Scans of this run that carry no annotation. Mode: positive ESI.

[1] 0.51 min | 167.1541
# Product m/z	height
84.9602	999
102.9706	258
120.9810	152
125.0712	20
125.9864	32
143.9967	59
167.1543	599

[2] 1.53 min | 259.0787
# Product m/z	height
81.0341	23
83.0498	20
84.0448	24
87.0447	25
93.0704	31
98.0603	23
99.0446	23
102.0559	20
107.0859	18
109.0651	21
110.0602	27
111.0442	28
112.0761	23
116.0708	19
125.0598	21
126.0552	21
128.0709	20
130.0863	27
135.0807	25
137.0599	25
138.0549	23
139.0390	19
140.0712	21
185.0979	36
199.1081	26
217.1183	21
241.1211	32
259.0788	999

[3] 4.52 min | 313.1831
# Product m/z	height
81.0705	233
93.0704	192
95.0861	206
97.0111	241
105.0703	253
107.0859	199
111.0267	271
113.0422	217
119.0858	242
120.0810	275
131.0856	216
133.1012	186
141.0369	338
145.1012	266
147.0804	179
157.0319	264
159.0475	187
161.0961	181
175.0750	230
189.0907	284
203.1066	185
207.1002	169
217.0854	254
235.0952	303
249.1106	225
295.1164	182
295.1722	383
313.1834	999

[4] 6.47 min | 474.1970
# Product m/z	height
201.0911	420
231.1015	465
259.0964	530
273.1126	463
287.0920	437
287.1281	469
301.1073	626
305.1023	520
315.1230	466
319.1181	591
329.1017	516
329.1390	626
333.1340	459
347.1121	787
347.1496	616
361.1285	751
361.1652	534
365.1233	592
375.1013	417
375.1460	413
379.1385	999
379.1767	477
389.1629	552
407.1251	881
407.1722	582
425.1371	691
439.1531	651
474.1919	952

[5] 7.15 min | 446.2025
# Product m/z	height
95.0497	374
173.0961	369
217.0863	498
231.1017	586
245.0812	370
245.1167	404
259.0965	667
273.1122	641
277.1071	585
287.0917	527
291.1226	662
301.1070	555
305.1020	503
305.1382	389
319.1176	914
319.1541	372
333.1332	468
337.1279	826
347.1122	567
351.1436	821
365.1231	555
369.1560	403
379.1378	860
379.1763	373
397.1484	999
410.2668	358
411.1619	560
446.2092	596

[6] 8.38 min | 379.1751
# Product m/z	height
107.0859	361
145.1011	303
157.1012	395
161.0962	338
171.1169	400
173.0963	377
185.0962	326
199.1118	395
213.0912	295
213.1273	385
227.1068	447
241.1226	515
245.1167	377
255.1379	362
259.1323	423
269.1174	503
269.1535	342
273.1485	315
283.1331	332
287.1278	531
287.1640	447
301.1432	677
301.1798	344
319.1544	391
329.1377	298
329.1750	446
347.1490	514
379.1737	999

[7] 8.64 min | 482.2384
# Product m/z	height
95.0495	346
95.0859	345
105.0703	391
107.0858	325
109.0651	350
119.0858	376
133.1015	360
159.0805	472
161.0962	319
173.0961	310
267.1381	340
295.1324	450
309.1483	329
313.1432	335
327.1593	402
337.1426	321
341.1382	331
355.1542	597
369.1694	370
373.1650	519
387.1795	558
401.1582	324
408.2932	425
415.1743	730
433.1897	666
447.1966	598
465.2169	360
482.2451	999

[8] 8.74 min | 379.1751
# Product m/z	height
93.0704	302
95.0496	358
107.0858	445
109.0651	300
119.0858	362
145.1013	327
157.1010	388
159.1170	295
171.1169	349
173.0960	333
185.0966	327
199.1119	467
213.1277	324
227.1066	492
241.1225	487
245.1169	336
259.1331	470
269.1180	379
269.1523	300
287.1281	507
301.1435	430
301.1801	364
319.1547	410
329.1380	333
329.1751	340
347.1488	445
361.2018	297
379.1732	999

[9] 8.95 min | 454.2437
# Product m/z	height
107.0858	441
119.0859	456
145.1013	414
184.0732	759
267.1383	452
271.1331	415
285.1129	480
285.1493	457
299.1278	440
299.1644	534
309.1487	439
313.1435	436
317.1384	487
327.1595	685
341.1750	436
345.1331	509
345.1702	557
355.1546	432
359.1856	862
373.1649	435
377.1555	399
377.2003	406
387.1810	728
405.1529	668
405.1989	871
416.2707	834
418.2689	999
419.2082	760

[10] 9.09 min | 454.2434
# Product m/z	height
107.0858	392
119.0858	454
133.1012	415
184.0731	658
253.1247	365
267.1402	403
281.1547	392
285.1130	439
285.1501	410
299.1293	521
299.1656	556
313.1447	443
327.1236	363
327.1606	791
341.1761	394
345.1335	368
345.1717	471
355.1551	482
359.1876	723
373.1660	503
377.1565	365
377.1995	368
387.1802	889
400.2858	381
405.1530	455
405.1971	999
419.2075	589
436.2681	758

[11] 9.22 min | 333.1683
# Product m/z	height
81.0704	48
95.0497	52
105.0702	58
107.0859	56
109.0652	53
119.0857	60
131.0855	51
135.0806	52
143.0856	53
145.1012	55
157.1012	66
159.1167	58
171.1168	99
185.1321	56
199.1117	88
201.1269	64
213.0916	57
213.1272	90
227.1071	76
227.1428	64
241.1222	91
255.1380	87
259.1332	68
273.1487	104
301.1436	96
315.1588	57
315.1955	69
333.1678	999

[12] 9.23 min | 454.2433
# Product m/z	height
83.0497	423
95.0496	383
95.0861	409
104.1073	392
105.0701	388
107.0858	444
109.0652	407
119.0859	460
157.1010	388
184.0734	619
225.1280	385
257.2108	417
267.1378	560
281.1532	419
285.1486	485
299.1638	531
313.1432	481
327.1588	911
341.1745	439
345.1698	564
355.1533	482
359.1852	939
373.1649	529
377.1967	402
387.1800	906
405.1509	550
405.1957	999
419.2057	479

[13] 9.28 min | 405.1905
# Product m/z	height
81.0705	231
93.0703	298
95.0496	226
95.0860	219
105.0703	262
107.0859	295
109.0651	246
109.1014	216
133.1015	301
145.1012	309
157.1010	244
171.1170	284
203.1068	228
211.1122	219
215.1068	243
225.1281	317
229.1228	241
239.1070	223
253.1213	349
267.1393	317
285.1498	241
295.1342	295
299.1654	224
313.1449	384
327.1600	330
345.1708	242
373.1629	368
405.1867	999

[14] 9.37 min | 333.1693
# Product m/z	height
93.0703	375
95.0495	379
107.0859	422
109.1015	376
119.0858	379
135.0806	346
145.1013	377
157.1011	443
159.1167	374
171.1165	464
185.1325	375
191.1065	381
192.1101	732
199.1118	415
213.1272	566
220.1050	390
224.1355	347
227.1068	328
241.1216	491
252.1310	738
255.1377	481
259.1327	388
273.1488	690
301.1434	642
301.1800	442
315.1586	355
315.1960	416
333.1685	999

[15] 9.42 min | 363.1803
# Product m/z	height
95.0860	363
105.0702	361
107.0860	488
119.0857	463
135.0805	363
145.1011	361
157.1008	413
159.1167	404
161.0959	365
171.1168	368
173.0960	372
183.1167	440
187.1116	430
197.1324	369
211.1123	458
215.1069	363
225.1274	642
229.1225	510
243.1379	618
253.1225	429
257.1539	363
271.1330	586
285.1485	688
303.1590	574
313.1430	517
331.1535	755
331.1904	479
363.1776	999

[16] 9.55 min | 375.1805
# Product m/z	height
81.0705	387
93.0703	399
95.0860	349
107.0858	467
109.0652	376
119.0857	408
133.1012	379
145.1012	419
157.1010	402
159.0802	424
159.1170	345
187.1115	367
195.1176	431
199.1117	362
209.1328	380
223.1126	373
237.1280	450
241.1218	404
255.1379	538
265.1227	419
269.1538	407
283.1332	563
297.1489	563
297.1852	345
315.1595	770
343.1538	705
343.1915	414
375.1789	999

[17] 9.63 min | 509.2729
# Product m/z	height
81.0705	116
83.0498	106
91.0547	87
93.0704	121
95.0496	129
95.0862	122
105.0702	113
107.0860	157
109.0651	144
109.1014	140
119.0857	128
121.0652	80
121.1016	90
123.0808	101
131.0858	129
133.1011	146
135.0805	113
145.1012	112
147.0804	102
149.0963	97
157.1014	90
161.0962	95
165.0914	79
173.0967	93
175.0758	90
177.0911	91
435.2490	172
509.2779	999

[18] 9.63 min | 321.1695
# Product m/z	height
81.0705	325
95.0860	356
105.0702	303
107.0859	396
119.0857	396
133.1012	416
145.1012	449
157.1011	294
159.1168	469
173.0960	432
173.1324	370
187.1115	436
201.1277	524
215.1071	326
215.1430	303
229.1224	604
229.1586	345
243.1378	523
247.1328	346
261.1482	566
261.1854	306
271.1344	297
271.1687	340
289.1077	317
289.1440	594
289.1798	439
303.1958	359
321.1685	999

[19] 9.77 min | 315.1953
# Product m/z	height
81.0705	74
93.0704	77
95.0861	80
105.0703	71
107.0858	74
119.0857	73
121.1014	125
131.0856	69
145.1013	86
149.0961	81
157.1013	72
159.1170	90
171.1167	75
173.0963	65
187.1118	68
195.1166	95
199.1118	77
209.1330	92
213.1272	86
227.1426	72
233.1536	74
237.1275	75
241.1221	106
255.1385	128
269.1886	66
283.1315	92
297.1833	137
315.1939	999

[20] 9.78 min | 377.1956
# Product m/z	height
81.0705	393
93.0704	444
95.0860	440
105.0703	427
107.0858	490
119.0857	547
121.1012	407
133.1011	483
135.0804	373
157.1013	434
159.1170	442
171.1165	472
183.1169	372
187.1123	369
197.1329	409
211.1124	477
225.1272	480
239.1432	498
243.1375	499
257.1539	649
267.1378	524
271.1674	372
285.1484	779
299.1642	639
317.1745	494
327.1583	526
345.1696	787
377.1938	999

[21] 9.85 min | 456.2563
# Product m/z	height
81.0705	413
93.0704	559
95.0494	481
95.0860	537
104.1075	602
105.0702	497
107.0859	548
109.0652	470
109.1017	416
119.0860	562
131.0857	411
133.1013	567
145.1014	451
157.1013	459
255.1383	485
269.1539	696
287.1638	443
297.1485	735
311.1640	520
315.1591	637
329.1753	647
343.1529	539
347.1483	429
347.1858	733
357.1692	678
375.1806	895
389.1972	612
407.2106	999

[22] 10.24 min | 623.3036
# Product m/z	height
79.0548	147
81.0705	217
91.0548	118
93.0704	190
95.0496	125
95.0861	202
105.0704	177
107.0860	170
109.0654	164
109.1018	113
119.0860	190
121.1016	177
131.0858	145
133.1016	198
135.1170	104
137.0962	111
145.1012	124
147.0806	114
147.1172	128
149.0963	163
157.1016	117
159.1169	113
161.0965	114
163.1119	90
171.1171	115
184.0734	109
185.0965	87
623.3066	999

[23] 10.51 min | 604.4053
# Product m/z	height
79.0548	59
81.0704	134
85.0653	163
91.0548	72
93.0704	84
95.0497	88
95.0859	104
104.1073	62
105.0704	80
107.0860	96
109.0652	65
109.1015	105
119.0859	122
121.0650	60
121.1016	83
123.0807	69
123.1172	66
133.1016	90
135.0807	65
145.1014	75
147.0807	64
147.1170	74
149.0964	62
157.1013	64
159.1173	72
161.0965	69
213.1482	118
604.4067	999

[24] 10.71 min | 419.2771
# Product m/z	height
81.0705	220
83.0862	112
91.0547	111
93.0704	199
95.0861	296
105.0702	117
107.0858	202
109.1016	254
119.0857	151
121.1014	176
123.0807	110
123.1169	151
131.0858	125
133.1017	155
135.0805	159
135.1171	156
145.1015	142
147.1173	123
149.0963	112
161.0957	159
169.1022	111
171.1167	140
173.0963	112
187.1117	112
203.1071	141
229.1223	122
387.2540	253
419.2807	999

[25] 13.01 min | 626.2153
# Product m/z	height
91.0579	591
93.0370	20
114.0735	37
149.0450	93
167.0553	93
223.0637	425
225.0428	338
227.0230	87
239.0944	29
266.9993	20
268.9777	131
281.0513	103
283.0300	77
285.0094	481
297.0824	84
299.0617	639
303.0203	127
324.9867	43
341.0192	51
342.9964	39
355.0700	999
359.0286	342
371.1011	223
373.0804	115
388.1983	20
429.0883	155
445.1201	38

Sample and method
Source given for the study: environmental samples
MS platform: Q Exactive
Material: seawater dissolved organic matter
Extract: solid-phase extraction, PPL cartridge
Setting: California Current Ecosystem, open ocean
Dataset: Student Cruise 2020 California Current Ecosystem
